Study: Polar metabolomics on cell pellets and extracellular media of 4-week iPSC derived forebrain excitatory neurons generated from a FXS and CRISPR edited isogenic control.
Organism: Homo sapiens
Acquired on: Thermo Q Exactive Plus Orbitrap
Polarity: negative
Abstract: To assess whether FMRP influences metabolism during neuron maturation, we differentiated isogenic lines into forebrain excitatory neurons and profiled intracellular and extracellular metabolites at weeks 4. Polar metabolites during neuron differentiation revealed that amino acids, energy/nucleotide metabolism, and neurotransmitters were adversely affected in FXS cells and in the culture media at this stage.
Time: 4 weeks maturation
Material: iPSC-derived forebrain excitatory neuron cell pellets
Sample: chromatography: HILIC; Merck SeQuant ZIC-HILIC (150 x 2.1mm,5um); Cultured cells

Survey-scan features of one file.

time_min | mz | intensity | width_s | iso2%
11.94 | 170.996 | 1.5e5 | 71 | -
12.04 | 154.946 | 1.8e5 | 55 | -
12.06 | 172.957 | 6.4e5 | 57 | -
12.06 | 136.051 | 3.5e5 | 19 | -
12.06 | 131.035 | 3.1e5 | 7 | -
12.11 | 153.066 | 6.1e5 | 19 | -
12.11 | 100.984 | 1.9e5 | 196 | -
12.11 | 74.992 | 1.5e5 | 41 | -
12.14 | 121.028 | 4.1e5 | 22 | -
12.21 | 131.035 | 4.7e5 | 6 | -
12.31 | 165.018 | 1.5e5 | 27 | -
12.33 | 83.024 | 1.1e6 | 22 | -
12.33 | 98.023 | 5.6e5 | 62 | -
12.33 | 74.023 | 4.3e5 | 9 | -
12.33 | 209.009 | 2.5e5 | 23 | -
12.35 | 121.028 | 4.6e5 | 17 | -
12.40 | 440.022 | 2.5e5 | 19 | -
12.40 | 462.004 | 1.5e5 | 22 | -
12.43 | 284.041 | 3.5e5 | 14 | -
12.43 | 342.044 | 1.1e6 | 17 | -
12.43 | 663.116 | 5.2e5 | 10 | 7
12.43 | 364.027 | 1.9e5 | 20 | -
12.45 | 216.051 | 7.1e5 | 14 | -
12.45 | 159.527 | 3.8e5 | 13 | -
12.45 | 447.943 | 1.9e5 | 14 | -
12.45 | 685.098 | 1.8e5 | 10 | -
12.47 | 111.008 | 4.7e5 | 17 | -
12.47 | 419.988 | 2.1e5 | 12 | -
12.50 | 424.037 | 1.6e5 | 13 | -
12.52 | 128.034 | 1.1e6 | 36 | -
12.52 | 190.073 | 1.1e6 | 14 | -
12.52 | 228.089 | 9.6e5 | 10 | -
12.52 | 139.050 | 9.6e5 | 16 | -
12.52 | 135.030 | 8.7e5 | 13 | -
12.52 | 196.062 | 8.5e5 | 13 | -
12.52 | 114.018 | 8.4e5 | 13 | -
12.52 | 161.082 | 8.3e5 | 14 | -
12.52 | 183.067 | 8.0e5 | 13 | -
12.52 | 151.050 | 7.8e5 | 14 | -
12.52 | 213.089 | 7.6e5 | 14 | -
12.52 | 203.093 | 7.0e5 | 14 | -
12.52 | 225.089 | 6.9e5 | 10 | 22
12.52 | 146.054 | 6.5e5 | 16 | -
12.52 | 203.057 | 6.5e5 | 14 | -
12.52 | 162.078 | 6.2e5 | 14 | -
12.52 | 241.084 | 6.2e5 | 10 | 25
12.52 | 149.035 | 6.1e5 | 13 | -
12.52 | 164.082 | 6.0e5 | 16 | -
12.52 | 255.100 | 5.8e5 | 10 | -
12.52 | 243.100 | 5.2e5 | 10 | -
12.52 | 226.073 | 5.0e5 | 10 | -
12.52 | 230.105 | 4.8e5 | 10 | -
12.52 | 232.084 | 4.7e5 | 11 | -
12.52 | 229.084 | 4.5e5 | 10 | -
12.52 | 237.089 | 4.4e5 | 10 | 7
12.52 | 244.084 | 4.3e5 | 10 | -
12.52 | 230.068 | 4.2e5 | 10 | -
12.52 | 212.057 | 4.1e5 | 13 | -
12.52 | 239.105 | 3.9e5 | 10 | -
12.52 | 149.054 | 3.9e5 | 14 | -
12.52 | 119.035 | 3.9e5 | 13 | -
12.52 | 240.089 | 3.8e5 | 13 | -
12.52 | 100.003 | 3.7e5 | 16 | -
12.52 | 242.105 | 3.6e5 | 11 | 9
12.52 | 215.057 | 3.2e5 | 14 | -
12.52 | 253.084 | 3.2e5 | 13 | -
12.52 | 186.067 | 3.1e5 | 13 | -
12.52 | 123.038 | 3.0e5 | 11 | -
12.52 | 224.094 | 2.9e5 | 10 | -
12.52 | 223.074 | 2.9e5 | 11 | -
12.52 | 269.116 | 2.7e5 | 13 | -
12.52 | 267.100 | 2.7e5 | 10 | -
12.52 | 227.068 | 2.7e5 | 10 | -
12.52 | 251.105 | 2.7e5 | 10 | -
12.52 | 153.066 | 2.7e5 | 16 | -
12.52 | 167.045 | 2.6e5 | 16 | -
12.52 | 156.041 | 2.6e5 | 10 | -
12.52 | 231.089 | 2.6e5 | 13 | -
12.52 | 131.043 | 2.6e5 | 13 | -
12.52 | 227.105 | 2.5e5 | 10 | -
12.52 | 168.077 | 2.5e5 | 14 | -
12.52 | 257.116 | 2.5e5 | 10 | -
12.52 | 271.095 | 2.5e5 | 12 | -
12.52 | 108.032 | 2.4e5 | 16 | -
12.52 | 204.052 | 2.4e5 | 14 | -
12.52 | 252.100 | 2.4e5 | 10 | -
12.52 | 141.020 | 2.4e5 | 14 | -
12.52 | 221.068 | 2.3e5 | 7 | -
12.52 | 285.111 | 2.2e5 | 10 | -
12.52 | 231.100 | 2.1e5 | 10 | -
12.52 | 264.100 | 2.1e5 | 10 | -
12.52 | 229.073 | 2.0e5 | 13 | -
12.52 | 254.105 | 2.0e5 | 11 | -
12.52 | 245.079 | 2.0e5 | 10 | -
12.52 | 256.084 | 2.0e5 | 11 | -
12.52 | 281.116 | 2.0e5 | 10 | -
12.52 | 273.111 | 1.9e5 | 12 | -
12.52 | 242.068 | 1.9e5 | 11 | -
12.52 | 238.073 | 1.9e5 | 11 | -
12.52 | 257.079 | 1.9e5 | 11 | -
12.52 | 239.069 | 1.9e5 | 10 | -
12.52 | 170.072 | 1.9e5 | 14 | -
12.52 | 163.069 | 1.8e5 | 13 | -
12.52 | 233.068 | 1.8e5 | 12 | -
12.52 | 268.096 | 1.8e5 | 10 | -
12.52 | 249.089 | 1.8e5 | 12 | -
12.52 | 248.079 | 1.7e5 | 13 | -
12.52 | 235.083 | 1.7e5 | 10 | -
12.52 | 266.116 | 1.7e5 | 13 | -
12.52 | 226.085 | 1.7e5 | 10 | -
12.52 | 244.120 | 1.7e5 | 10 | -
12.52 | 238.084 | 1.6e5 | 10 | -
12.52 | 226.110 | 1.6e5 | 13 | -
12.52 | 308.127 | 1.6e5 | 10 | -
12.52 | 270.111 | 1.6e5 | 10 | -
12.52 | 179.093 | 1.6e5 | 13 | -
12.52 | 280.096 | 1.6e5 | 13 | -
12.52 | 224.058 | 1.5e5 | 6 | -
12.52 | 252.089 | 1.5e5 | 12 | -
12.52 | 241.121 | 1.5e5 | 6 | -
12.52 | 240.100 | 1.5e5 | 11 | -
12.52 | 296.127 | 1.5e5 | 10 | -
12.52 | 247.084 | 1.5e5 | 7 | -
12.52 | 270.100 | 1.4e5 | 10 | -
12.52 | 265.085 | 1.4e5 | 12 | -
12.52 | 262.095 | 1.4e5 | 10 | -
12.52 | 284.127 | 1.4e5 | 12 | -
12.52 | 269.080 | 1.3e5 | 10 | -
12.53 | 260.115 | 1.5e5 | 10 | -
12.55 | 135.055 | 9.3e5 | 16 | -
12.55 | 191.057 | 9.2e5 | 16 | -
12.55 | 108.055 | 8.7e5 | 16 | -
12.55 | 140.046 | 8.4e5 | 14 | -
12.55 | 158.035 | 7.0e5 | 16 | -
12.55 | 200.094 | 6.3e5 | 16 | -
12.55 | 165.077 | 6.1e5 | 14 | -
12.55 | 137.046 | 5.1e5 | 16 | -
12.55 | 189.041 | 4.3e5 | 14 | -
12.55 | 155.045 | 3.5e5 | 13 | -
12.55 | 194.056 | 2.7e5 | 13 | -
12.55 | 188.082 | 2.5e5 | 13 | -
12.55 | 100.998 | 2.2e5 | 7 | -
12.55 | 161.035 | 1.3e5 | 10 | -
12.57 | 117.020 | 1.0e6 | 13 | -
12.57 | 123.019 | 1.0e6 | 16 | -
12.57 | 166.061 | 9.7e5 | 14 | -
12.57 | 138.030 | 9.0e5 | 14 | -
12.57 | 178.061 | 8.8e5 | 16 | -
12.57 | 188.057 | 8.7e5 | 16 | -
12.57 | 205.073 | 8.3e5 | 14 | -
12.57 | 76.987 | 8.3e5 | 9 | -
12.57 | 120.019 | 8.2e5 | 16 | -
12.57 | 160.062 | 6.9e5 | 14 | -
12.57 | 193.072 | 6.9e5 | 14 | -
12.57 | 159.030 | 6.6e5 | 16 | -
12.57 | 127.050 | 6.6e5 | 13 | -
12.57 | 96.055 | 6.5e5 | 14 | -
12.57 | 132.019 | 6.5e5 | 13 | -
12.57 | 76.003 | 6.0e5 | 9 | -
12.57 | 162.030 | 5.7e5 | 14 | -
12.57 | 177.041 | 5.6e5 | 13 | -
12.57 | 118.004 | 5.5e5 | 14 | -
12.57 | 123.030 | 4.4e5 | 13 | -
12.57 | 109.003 | 4.4e5 | 10 | -
12.57 | 185.046 | 4.4e5 | 14 | -
12.57 | 246.100 | 4.1e5 | 10 | -
12.57 | 97.003 | 4.0e5 | 13 | -
12.57 | 147.055 | 4.0e5 | 16 | -
12.57 | 153.030 | 4.0e5 | 11 | -
12.57 | 192.077 | 4.0e5 | 13 | -
12.57 | 219.088 | 3.9e5 | 14 | -
12.57 | 207.088 | 3.6e5 | 13 | -
12.57 | 126.030 | 3.5e5 | 13 | -
12.57 | 73.016 | 3.4e5 | 7 | -
12.57 | 146.046 | 3.4e5 | 13 | -
12.57 | 220.084 | 3.4e5 | 10 | -
12.57 | 172.070 | 3.3e5 | 11 | -
12.57 | 206.068 | 3.3e5 | 11 | -
12.57 | 174.041 | 3.3e5 | 16 | -
12.57 | 258.100 | 3.1e5 | 10 | -
12.57 | 94.040 | 3.1e5 | 14 | -
12.57 | 167.057 | 3.0e5 | 10 | -
12.57 | 259.095 | 2.9e5 | 11 | -
12.57 | 215.068 | 2.9e5 | 11 | -
12.57 | 180.041 | 2.8e5 | 11 | -
12.57 | 282.111 | 2.6e5 | 10 | -
12.57 | 234.100 | 2.6e5 | 10 | -
12.57 | 197.058 | 2.5e5 | 13 | -
12.57 | 192.041 | 2.4e5 | 10 | -
12.57 | 119.043 | 2.3e5 | 11 | -
12.57 | 129.029 | 2.3e5 | 9 | -
12.57 | 132.031 | 2.1e5 | 9 | -
12.57 | 209.068 | 2.1e5 | 10 | -
12.57 | 112.003 | 2.1e5 | 13 | -
12.57 | 137.071 | 2.0e5 | 16 | -
12.57 | 222.078 | 1.9e5 | 11 | -
12.57 | 294.111 | 1.9e5 | 11 | -
12.57 | 201.041 | 1.9e5 | 10 | -
12.57 | 128.932 | 1.9e5 | 13 | -
12.57 | 147.019 | 1.8e5 | 6 | -
